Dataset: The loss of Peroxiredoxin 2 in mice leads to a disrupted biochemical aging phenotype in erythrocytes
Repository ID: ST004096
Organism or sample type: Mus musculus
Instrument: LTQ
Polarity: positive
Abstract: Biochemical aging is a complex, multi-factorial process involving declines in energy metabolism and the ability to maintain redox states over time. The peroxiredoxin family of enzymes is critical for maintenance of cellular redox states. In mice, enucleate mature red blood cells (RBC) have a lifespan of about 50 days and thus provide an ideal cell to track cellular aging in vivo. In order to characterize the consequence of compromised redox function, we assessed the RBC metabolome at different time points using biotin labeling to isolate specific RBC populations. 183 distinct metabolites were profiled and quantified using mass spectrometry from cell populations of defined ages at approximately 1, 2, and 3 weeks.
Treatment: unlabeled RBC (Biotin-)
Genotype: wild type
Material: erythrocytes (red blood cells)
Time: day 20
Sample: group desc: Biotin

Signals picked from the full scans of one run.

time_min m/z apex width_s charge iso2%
2.04 409.2 2.0e4 3 - -
2.04 319.2 1.3e4 2 - -
2.04 120.2 1.0e4 20 - -
2.06 329.7 2.4e4 6 - -
2.06 445.1 2.5e4 2 1 13
2.07 107.1 3.1e4 7 - -
2.08 394.4 4.0e4 4 - -
2.08 293.4 1.2e4 2 - -
2.09 201.0 3.1e4 20 - -
2.10 255.1 2.6e4 2 - -
2.11 229.0 5.2e4 2 - -
2.11 230.0 2.1e4 3 - -
2.12 392.1 1.3e4 4 - -
2.14 279.9 7.9e4 3 1 -
2.14 411.7 3.0e4 7 - -
2.14 402.4 1.3e4 5 1 -
2.14 259.9 1.8e4 7 - -
2.16 411.0 2.7e4 10 - -
2.17 412.5 1.0e4 5 - -
2.18 146.1 4.8e4 2 - -
2.18 145.1 2.4e4 21 - -
2.18 208.1 1.7e4 21 - -
2.18 128.2 1.9e4 11 - -
2.18 410.4 1.6e4 4 - -
2.18 142.2 1.1e4 44 - -
2.18 297.0 1.0e4 5 - -
2.19 394.5 5.6e4 4 - -
2.19 391.0 2.4e4 57 - -
2.19 301.0 1.3e4 2 - -
2.19 409.4 1.2e4 3 - -
2.20 198.1 4.8e4 22 - -
2.20 300.2 3.0e4 2 - -
2.20 177.0 1.8e4 46 - -
2.20 259.2 1.1e4 13 - -
2.21 380.2 1.2e4 2 - -
2.22 837.0 3.4e4 2 - -
2.22 312.1 2.0e4 2 - -
2.22 681.3 1.8e4 2 - -
2.22 517.8 1.7e4 2 1 -
2.22 441.0 1.5e4 3 - -
2.22 310.1 1.5e4 2 - -
2.22 379.8 1.3e4 3 - -
2.22 385.3 1.1e4 4 - -
2.22 307.1 1.0e4 12 - -
2.22 604.0 6.5e4 2 1 5
2.22 417.2 3.9e4 3 - -
2.22 233.3 2.2e4 8 - -
2.22 340.6 1.3e4 2 - -
2.22 323.3 1.3e4 12 - -
2.22 314.1 1.1e4 3 - -
2.23 232.1 3.2e4 3 - -
2.23 315.9 1.9e4 2 - -
2.23 309.1 1.7e4 2 - -
2.23 343.8 1.6e4 2 - -
2.23 487.9 1.0e4 3 - -
2.23 371.9 1.0e4 2 - -
2.24 269.1 1.6e4 2 - -
2.24 408.9 1.3e4 5 - -
2.24 318.0 1.2e4 3 - -
2.24 117.1 2.5e4 3 - -
2.24 295.1 1.0e4 8 - -
2.26 256.1 7.7e4 3 1 -
2.26 239.2 2.1e4 4 - -
2.26 261.1 1.3e4 5 - -
2.27 316.2 7.3e4 2 1 -
2.27 394.4 5.5e4 3 - -
2.27 275.1 3.8e4 2 1 20
2.27 163.1 3.1e4 30 - -
2.27 253.1 1.6e4 2 - -
2.28 164.0 5.4e4 44 - -
2.28 284.1 3.2e4 2 - -
2.28 289.1 1.7e4 2 - -
2.28 236.1 1.0e4 21 - -
2.29 244.1 2.8e4 2 - -
2.30 148.2 3.3e4 21 - -
2.30 243.1 1.3e4 3 - -
2.31 245.1 2.8e4 6 - -
2.33 410.9 2.0e4 4 - -
2.33 329.2 1.6e4 3 - -
2.34 300.2 4.4e4 2 - -
2.34 445.1 3.2e4 2 - -
2.34 300.9 2.6e4 3 - -
2.34 246.1 2.5e4 3 - -
2.34 411.6 2.9e4 4 - -
2.37 410.3 1.7e4 5 - -
2.37 408.8 1.2e4 3 - -
2.38 222.1 1.4e4 74 - -
2.39 224.0 3.1e4 10 - -
2.39 259.9 1.8e4 11 - -
2.39 418.4 1.4e4 11 - -
2.40 445.1 3.3e4 3 1 -
2.41 154.1 1.3e4 5 - -
2.42 172.2 3.3e4 23 - -
2.42 177.0 2.3e4 21 - -
2.44 411.5 2.7e4 4 - -
2.44 296.0 1.1e4 13 - -
2.45 445.1 3.0e4 2 1 15
2.46 468.0 3.3e4 2 1 15
2.46 411.8 2.0e4 4 - -
2.47 409.3 1.0e4 9 - -
